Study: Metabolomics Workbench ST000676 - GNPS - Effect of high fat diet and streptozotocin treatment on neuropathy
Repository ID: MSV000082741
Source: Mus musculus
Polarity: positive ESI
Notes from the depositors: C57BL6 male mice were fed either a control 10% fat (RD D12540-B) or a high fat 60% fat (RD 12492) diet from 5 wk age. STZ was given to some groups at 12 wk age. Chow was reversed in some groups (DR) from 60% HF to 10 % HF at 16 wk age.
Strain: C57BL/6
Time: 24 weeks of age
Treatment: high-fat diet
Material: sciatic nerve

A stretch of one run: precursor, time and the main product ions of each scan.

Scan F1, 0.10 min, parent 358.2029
# Mass|INTENSITY
88.111|3
91.055|2
98.975|3
152.061|3
228.092|2
229.042|4
247.051|2
256.964|57
297.989|4
298.957|2
313.145|6
317.018|2
323.184|2
341.094|100
341.228|4
358.201|25

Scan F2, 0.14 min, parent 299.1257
# Mass|INTENSITY
57.071|4
59.062|6
96.949|11
130.936|89
151.026|7
152.031|3
153.011|9
156.097|5
180.973|8
186.997|100
198.110|6
216.947|5
238.921|3
240.012|3
243.059|40
257.150|3
257.966|3
281.139|3
281.209|4
281.246|5
282.168|5
282.197|3

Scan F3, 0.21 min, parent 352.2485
# Mass|INTENSITY
59.063|5
74.097|100
88.113|3
128.954|3
149.022|2
201.049|4
251.133|4
260.170|2
279.093|9
279.149|3
289.918|2
291.965|2
310.135|3
335.189|5
335.220|3
335.285|5
352.251|77

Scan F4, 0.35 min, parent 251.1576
# Mass|INTENSITY
59.052|5
95.063|5
108.008|5
121.026|6
126.021|26
133.070|5
147.130|5
149.023|51
149.063|7
177.051|8
181.073|15
205.067|6
205.079|5
205.128|5
233.057|7
233.114|24
233.146|8
233.168|5
234.109|9
234.122|5
234.139|5
251.154|100

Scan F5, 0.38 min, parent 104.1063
# Mass|INTENSITY
58.067|24
59.074|2
60.082|36
104.106|100

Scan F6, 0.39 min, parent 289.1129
# Mass|INTENSITY
62.002|2
87.978|1
105.003|32
109.918|2
112.894|9
114.892|31
116.889|6
122.963|4
124.921|2
136.939|1
138.938|5
188.823|2
190.818|5
202.121|2
206.980|6
207.007|3
207.027|2
207.064|1
245.134|1
246.112|2
254.178|1
289.112|100

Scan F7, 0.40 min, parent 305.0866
# Mass|INTENSITY
112.897|2
120.976|37
136.938|1
138.938|5
140.936|9
204.926|1
206.985|2
207.001|1
218.085|1
220.939|3
222.938|4
222.982|1
223.010|1
223.078|2
223.141|1
236.913|2
244.950|1
245.145|1
261.086|1
261.101|3
305.087|100

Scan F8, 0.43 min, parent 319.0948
# Mass|INTENSITY
94.928|2
122.923|2
136.939|48
138.937|73
218.942|21
220.900|4
220.940|37
234.918|5
236.915|23
274.908|4
319.096|100

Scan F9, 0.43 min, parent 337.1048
# Mass|INTENSITY
59.063|1
136.938|5
138.936|15
140.936|5
172.906|1
176.870|1
178.872|1
234.911|1
236.915|10
238.912|11
239.114|1
255.106|1
292.883|1
337.105|100

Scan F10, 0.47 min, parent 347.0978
# Mass|INTENSITY
120.966|100
287.077|87
347.099|60

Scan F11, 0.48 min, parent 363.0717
# Mass|INTENSITY
114.892|4
136.940|100
303.051|29
363.072|14

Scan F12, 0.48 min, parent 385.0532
# Mass|INTENSITY
120.965|3
136.939|43
265.083|1
287.077|3
303.051|49
303.118|1
325.033|36
325.103|2
385.054|100

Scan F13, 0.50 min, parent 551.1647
# Mass|INTENSITY
98.923|5
160.901|2
287.076|4
303.051|21
324.907|2
325.034|37
425.136|2
447.123|5
453.167|77
469.164|2
488.873|2
551.164|100

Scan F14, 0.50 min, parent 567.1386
# Mass|INTENSITY
112.896|2
114.893|13
119.924|2
136.975|3
160.900|3
176.874|5
180.966|2
200.886|1
303.050|47
303.104|3
319.094|7
340.881|5
341.008|68
341.078|1
425.138|6
463.092|17
469.161|7
505.001|2
505.094|2
507.114|2
523.016|2
567.140|100

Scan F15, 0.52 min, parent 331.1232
# Mass|INTENSITY
104.992|81
114.891|2
271.102|94
296.232|3
331.126|100

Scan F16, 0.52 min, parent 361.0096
# Mass|INTENSITY
96.923|8
112.895|98
135.002|7
160.900|2
240.980|2
242.797|2
265.095|3
283.102|2
301.104|2
301.138|3
303.122|5
316.725|3
361.009|100

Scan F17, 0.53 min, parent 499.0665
# Mass|INTENSITY
112.895|16
425.136|100
499.069|24

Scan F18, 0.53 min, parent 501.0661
# Mass|INTENSITY
112.895|2
114.893|18
425.136|100
427.137|31
501.066|32

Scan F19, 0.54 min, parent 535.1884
# Mass|INTENSITY
437.195|4
453.167|100
491.122|13

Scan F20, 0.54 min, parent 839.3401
# Mass|INTENSITY
425.136|64
453.167|100
839.340|13

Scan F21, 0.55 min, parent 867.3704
# Mass|INTENSITY
451.729|4
453.167|100
454.058|5
454.395|6
454.725|3
454.883|5
867.373|14

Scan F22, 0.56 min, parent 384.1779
# Mass|INTENSITY
85.031|5
176.997|7
178.089|3
195.008|19
213.017|4
255.027|3
265.085|100
281.149|3
283.096|36
283.152|3
302.134|3
306.111|45
324.127|20
325.116|10
325.145|48
342.136|4
343.161|20
349.315|5
366.121|4
366.170|33
367.262|5
367.278|4

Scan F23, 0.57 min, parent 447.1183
# Mass|INTENSITY
59.063|6
60.066|3
105.070|2
119.087|3
133.065|11
146.983|4
201.160|3
279.124|5
297.136|4
327.064|7
343.029|2
384.994|5
385.037|4
387.028|3
387.138|3
387.197|4
389.086|4
416.213|2
429.188|7
429.204|3
430.195|9
447.119|100

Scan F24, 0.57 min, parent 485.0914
# Mass|INTENSITY
71.062|17
98.921|3
124.990|3
185.010|2
283.169|3
310.988|2
381.068|7
409.165|19
411.164|6
424.989|2
425.082|3
425.135|100
427.140|30
467.050|3
468.354|3
485.094|31

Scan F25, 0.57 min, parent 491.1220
# Mass|INTENSITY
94.930|1
119.087|1
136.942|2
162.955|6
174.957|3
192.967|2
265.089|1
267.018|1
267.032|1
297.028|1
357.051|9
369.070|1
393.148|2
409.160|11
429.008|1
429.076|1
431.138|2
447.109|1
453.166|1
474.220|1
489.575|1
491.123|100

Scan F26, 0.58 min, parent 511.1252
# Mass|INTENSITY
437.194|20
453.169|100
511.127|26

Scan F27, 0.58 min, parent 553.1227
# Mass|INTENSITY
162.956|3
357.048|4
437.191|3
453.168|59
455.169|13
491.125|100
553.130|7

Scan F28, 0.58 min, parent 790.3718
# Mass|INTENSITY
267.124|3
387.180|37
404.207|26
437.194|3
453.174|5
454.167|3
605.549|100

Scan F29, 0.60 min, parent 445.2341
# Mass|INTENSITY
59.062|22
98.975|1
117.070|1
158.997|1
194.118|3
195.006|1
219.073|1
224.108|2
252.093|1
255.024|1
265.082|4
265.100|1
283.093|1
325.109|17
343.117|3
343.159|1
385.127|2
385.150|2
385.171|1
385.197|3
403.193|1
445.231|100

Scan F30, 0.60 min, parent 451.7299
# Mass|INTENSITY
165.035|30
183.036|9
229.003|32
379.087|20
435.164|100
435.185|14

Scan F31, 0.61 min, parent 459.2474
# Mass|INTENSITY
59.062|2
119.050|5
119.084|12
120.089|5
131.006|4
135.081|2
143.006|4
161.016|1
194.111|4
235.066|4
238.128|2
266.120|2
281.137|1
285.121|5
301.140|6
339.019|7
398.969|2
399.033|5
415.216|6
442.192|1
442.215|30
459.248|100

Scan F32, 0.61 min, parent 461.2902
# Mass|INTENSITY
119.085|44
120.089|23
129.054|3
135.080|13
136.084|7
281.139|6
282.141|8
398.199|3
415.210|13
416.215|100
444.212|5

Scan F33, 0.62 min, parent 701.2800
# Mass|INTENSITY
437.194|28
453.165|100
455.172|3
475.161|3
701.274|45

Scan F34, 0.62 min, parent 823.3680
# Mass|INTENSITY
409.162|23
437.192|100
823.369|37

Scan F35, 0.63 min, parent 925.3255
# Mass|INTENSITY
415.214|2
437.193|13
453.167|100
511.124|84
511.259|3
889.338|2
925.330|91

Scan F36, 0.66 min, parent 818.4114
# Mass|INTENSITY
119.085|9
281.138|5
387.184|28
404.211|12
415.212|100
432.238|59
633.578|3
818.416|39

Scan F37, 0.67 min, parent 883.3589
# Mass|INTENSITY
437.191|86
453.165|100
454.179|3
468.189|3
469.161|22
469.218|94

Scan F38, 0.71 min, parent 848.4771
# Mass|INTENSITY
119.086|14
120.089|6
135.079|4
281.137|7
282.140|6
415.211|69
416.215|100
417.218|66
432.238|37
433.241|55
434.244|39

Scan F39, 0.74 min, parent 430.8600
# Mass|INTENSITY
98.985|4
107.084|3
119.084|22
120.087|3
133.064|100
133.096|3
134.068|7
135.079|9
151.075|6
152.079|4
263.127|17
264.133|8
279.122|42
280.123|15
281.137|5
297.133|51
395.178|5
395.201|4
396.184|11
413.198|18
414.201|22
415.214|25

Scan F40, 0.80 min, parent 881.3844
# Mass|INTENSITY
453.167|27
467.184|100
881.389|31

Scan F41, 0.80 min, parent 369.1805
# Mass|INTENSITY
55.058|2
83.051|8
133.065|3
175.016|6
227.043|4
257.056|11
309.182|3
313.120|100
369.186|78

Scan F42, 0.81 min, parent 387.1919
# Mass|INTENSITY
83.050|3
105.070|2
175.015|26
227.045|2
231.077|4
257.055|2
258.060|3
275.068|8
313.120|9
314.125|25
327.081|2
331.131|75
369.186|2
370.185|47
387.195|100

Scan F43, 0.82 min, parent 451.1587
# Mass|INTENSITY
117.009|2
147.019|2
165.027|2
175.016|9
227.047|2
231.074|2
275.070|4
313.115|3
321.033|3
331.129|35
339.039|4
347.116|1
369.189|1
377.091|12
387.195|17
391.168|3
395.101|34
410.174|2
433.155|14
433.876|3
434.176|4
451.157|100

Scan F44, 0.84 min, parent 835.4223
# Mass|INTENSITY
287.146|2
419.182|2
420.199|5
421.220|100
437.193|33
835.420|76

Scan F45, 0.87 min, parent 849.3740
# Mass|INTENSITY
415.211|9
416.215|14
417.220|14
418.219|6
433.242|5
434.243|5
435.166|100
435.246|3
437.191|60
453.170|8
849.374|67

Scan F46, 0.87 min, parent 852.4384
# Mass|INTENSITY
437.193|100
438.198|98

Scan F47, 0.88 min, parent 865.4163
# Mass|INTENSITY
437.194|29
451.151|13
451.207|100
453.168|23
865.416|58

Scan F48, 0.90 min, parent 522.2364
# Mass|INTENSITY
105.071|6
119.048|5
260.997|3
265.109|6
337.029|9
383.144|2
385.165|11
393.087|33
437.196|3
449.149|100
460.185|5
466.182|3
505.223|46

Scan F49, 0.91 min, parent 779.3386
# Mass|INTENSITY
365.136|77
437.193|100
453.157|3
779.346|39

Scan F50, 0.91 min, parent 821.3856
# Mass|INTENSITY
407.184|83
437.195|100
453.168|10
479.243|2
821.390|60

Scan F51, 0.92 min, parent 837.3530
# Mass|INTENSITY
421.203|5
422.209|7
423.156|77
437.191|10
438.198|5
439.203|4
453.166|100
495.217|5

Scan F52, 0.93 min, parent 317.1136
# Mass|INTENSITY
97.101|2
133.101|2
136.119|1
150.135|1
175.146|2
246.230|3
250.193|2
254.254|2
256.268|1
256.962|5
257.107|1
257.251|2
257.271|3
263.231|1
264.238|6
268.200|1
281.248|9
282.251|47
299.266|2
300.225|1
300.261|21
317.114|100

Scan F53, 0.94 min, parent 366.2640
# Mass|INTENSITY
88.075|3
88.113|100
279.088|9
349.289|5
366.262|33

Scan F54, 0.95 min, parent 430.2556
# Mass|INTENSITY
88.112|22
105.068|2
115.074|4
119.083|4
133.064|63
133.100|3
134.102|2
251.126|69
263.126|3
279.123|12
385.200|12
395.186|2
395.292|2
413.196|24
430.255|100

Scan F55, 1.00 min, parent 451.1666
# Mass|INTENSITY
117.011|2
119.083|11
120.088|7
147.018|2
165.031|4
175.013|7
227.046|2
231.080|2
275.068|4
321.023|4
331.129|17
339.040|4
369.193|2
377.090|12
387.192|9
391.171|5
391.196|2
395.102|43
406.159|2
433.152|15
434.181|48
451.165|100

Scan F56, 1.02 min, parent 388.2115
# Mass|INTENSITY
88.112|5
111.046|6
129.054|11
133.066|7
143.084|5
147.067|7
157.100|6
159.118|10
163.072|5
174.140|5
175.018|9
185.134|14
203.135|6
221.155|5
315.135|31
343.159|6
347.116|5
353.215|6
353.270|9
371.199|78
371.315|28
388.213|100

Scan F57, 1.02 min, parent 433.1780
# Mass|INTENSITY
107.085|2
119.085|32
120.088|17
133.063|2
135.079|13
136.083|7
281.139|6
282.141|7
415.214|5
416.215|100
433.180|7

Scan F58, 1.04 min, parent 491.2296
# Mass|INTENSITY
59.062|13
213.104|1
286.242|1
371.213|2
409.163|1
409.186|1
430.902|1
431.167|1
431.215|2
432.224|1
435.174|1
446.886|1
473.287|1
473.362|1
491.234|100

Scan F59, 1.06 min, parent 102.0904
# Mass|INTENSITY
60.047|100
60.083|11
102.092|70

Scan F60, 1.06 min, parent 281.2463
# Mass|INTENSITY
57.073|3
81.072|3
97.102|3
107.087|3
119.085|3
121.027|3
122.031|5
123.036|4
127.113|3
133.064|6
135.079|6
149.022|62
150.025|83
151.027|100
161.132|3
205.086|5
206.090|7
207.090|17
225.089|5
245.226|7
263.241|7
281.249|33

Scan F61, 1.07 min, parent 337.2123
# Mass|INTENSITY
59.062|63
119.090|2
133.064|14
144.096|3
157.104|1
159.116|6
169.100|3
187.110|6
197.143|2
214.950|2
216.948|3
279.092|5
319.258|2
337.212|100

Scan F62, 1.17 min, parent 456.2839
# Mass|INTENSITY
59.062|7
60.065|1
88.112|2
98.094|2
102.123|1
156.136|13
263.131|1
337.206|1
396.171|1
396.249|1
397.177|1
397.201|2
398.254|1
421.268|1
439.365|1
456.284|100

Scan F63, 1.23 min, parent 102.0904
# Mass|INTENSITY
59.900|2
60.046|100
60.083|19
84.083|2
102.092|75
